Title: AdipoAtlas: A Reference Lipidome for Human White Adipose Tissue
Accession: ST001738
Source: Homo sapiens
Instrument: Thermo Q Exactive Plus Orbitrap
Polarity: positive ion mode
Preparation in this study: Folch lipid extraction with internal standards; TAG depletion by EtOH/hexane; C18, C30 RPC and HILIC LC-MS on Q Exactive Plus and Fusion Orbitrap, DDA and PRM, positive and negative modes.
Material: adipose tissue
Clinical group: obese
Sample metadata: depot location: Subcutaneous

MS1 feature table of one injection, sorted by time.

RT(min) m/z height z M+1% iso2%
32.63 114.092 8.5e5 - - -
32.63 214.085 7.6e5 - - -
32.64 141.000 2.8e6 - - -
32.66 226.952 5.9e5 - - -
32.67 105.954 6.6e5 - - -
32.68 220.935 6.5e5 - - -
32.74 100.076 5.8e6 - - -
32.74 102.092 2.0e6 - - -
32.76 105.954 6.1e5 - - -
32.76 214.085 6.1e5 - - -
32.78 141.000 2.7e6 - - -
32.79 100.076 5.6e6 - - -
32.79 220.935 6.4e5 - - -
32.81 146.980 5.8e6 - - -
32.81 102.092 2.1e6 - - -
32.81 114.092 8.2e5 - - -
32.85 141.000 2.7e6 - - -
32.85 118.065 2.3e6 - - -
32.85 103.956 1.5e6 - - -
32.85 214.095 7.1e5 1 10 8
32.85 149.023 5.9e5 - - -
32.86 214.084 7.1e5 - - -
32.86 105.954 6.6e5 - - -
32.88 114.092 8.5e5 - - -
32.91 100.076 5.9e6 1 10 -
32.91 125.986 1.6e6 - - -
32.91 167.013 1.2e6 - - -
32.92 220.935 6.6e5 - - -
32.93 214.085 5.8e5 - - -
32.95 102.092 1.5e6 - - -
32.96 103.956 1.5e6 - - -
32.97 141.000 2.5e6 - - -
32.99 102.092 1.7e6 - - -
33.00 100.076 5.6e6 - - -
33.00 220.935 6.7e5 - - -
33.01 125.986 1.7e6 - - -
33.03 105.954 6.0e5 - - -
33.04 103.956 1.4e6 - - -
33.07 214.085 6.1e5 - - -
33.08 118.065 2.2e6 - - -
33.08 102.092 2.0e6 - - -
33.09 149.023 6.0e5 - - -
33.10 141.000 2.6e6 - - -
33.10 103.956 1.4e6 - - -
33.11 121.966 8.6e5 - - -
33.14 141.000 2.7e6 - - -
33.15 215.089 7.7e5 - - -
33.15 214.085 7.5e5 - - -
33.15 217.089 5.7e5 - - -
33.16 220.935 6.4e5 - - -
33.16 105.954 5.9e5 - - -
33.18 125.986 1.6e6 - - -
33.20 102.092 1.4e6 - - -
33.21 103.956 1.4e6 - - -
33.21 214.095 7.6e5 1 9 6
33.21 105.954 6.1e5 - - -
33.22 220.935 6.1e5 - - -
33.23 146.980 5.6e6 - - -
33.23 167.013 1.2e6 - - -
33.26 102.092 1.8e6 - - -
33.26 125.986 1.5e6 - - -
33.28 105.954 6.2e5 - - -
33.28 214.095 6.1e5 - - -
33.30 214.085 6.5e5 - - -
33.32 167.013 1.1e6 - - -
33.33 100.076 5.9e6 1 8 -
33.33 114.092 8.8e5 - - -
33.33 125.986 1.5e6 - - -
33.33 103.956 1.3e6 - - -
33.33 210.058 7.7e5 - - -
33.35 214.084 7.1e5 - - -
33.36 125.986 1.6e6 - - -
33.38 141.000 2.6e6 - - -
33.39 167.013 1.1e6 - - -
33.41 103.956 1.5e6 - - -
33.41 214.084 7.3e5 - - -
33.42 102.092 1.5e6 - - -
33.42 220.935 7.0e5 - - -
33.42 214.085 6.3e5 - - -
33.49 220.935 6.5e5 1 5 -
33.51 146.980 5.1e6 - - -
33.52 103.956 1.4e6 - - -
33.53 141.000 2.9e6 1 8 -
33.53 118.065 2.4e6 - - -
33.53 114.092 8.6e5 - - -
33.53 214.095 7.6e5 - - -
33.55 102.092 1.8e6 - - -
33.56 100.076 6.0e6 - - -
33.58 103.956 1.3e6 - - -
33.59 105.954 6.3e5 - - -
33.59 114.092 8.5e5 - - -
33.60 141.000 2.5e6 - - -
33.62 102.092 1.6e6 - - -
33.63 146.980 5.3e6 - - -
33.64 103.956 1.3e6 - - -
33.65 125.986 1.7e6 - - -
33.65 220.935 7.2e5 1 3 4
33.68 214.095 6.4e5 1 12 -
33.69 141.000 2.7e6 - - -
33.69 103.956 1.4e6 - - -
33.71 102.092 1.7e6 - - -
33.71 167.013 1.1e6 - - -
33.73 141.000 2.6e6 - - -
33.73 171.149 6.1e5 - - -
33.76 100.076 5.9e6 - - -
33.76 167.013 1.0e6 - - -
33.76 114.092 8.8e5 - - -
33.78 121.966 6.7e5 - - -
33.78 102.092 1.8e6 - - -
33.78 114.092 8.8e5 - - -
33.78 228.069 5.8e5 - - -
33.79 141.000 2.4e6 - - -
33.81 105.954 5.8e5 - - -
33.83 171.149 5.9e5 - - -
33.84 146.980 4.8e6 - - -
33.84 125.986 1.6e6 - - -
33.84 149.023 6.6e5 - - -
33.84 214.095 7.2e5 - - -
33.85 141.000 2.7e6 - - -
33.87 212.074 1.4e6 - - -
33.87 103.956 1.4e6 - - -
33.88 118.065 2.2e6 - - -
33.89 100.076 5.6e6 - - -
33.89 102.092 1.5e6 - - -
33.89 114.092 8.3e5 - - -
33.90 220.935 6.8e5 - - -
33.90 214.084 6.6e5 - - -
33.90 105.954 5.9e5 - - -
33.93 102.092 1.5e6 - - -
33.95 214.085 6.4e5 - - -
33.96 214.095 6.7e5 - - -
33.97 100.076 5.4e6 - - -
33.97 114.092 7.5e5 - - -
33.98 141.000 2.6e6 - - -
33.98 103.956 1.3e6 - - -
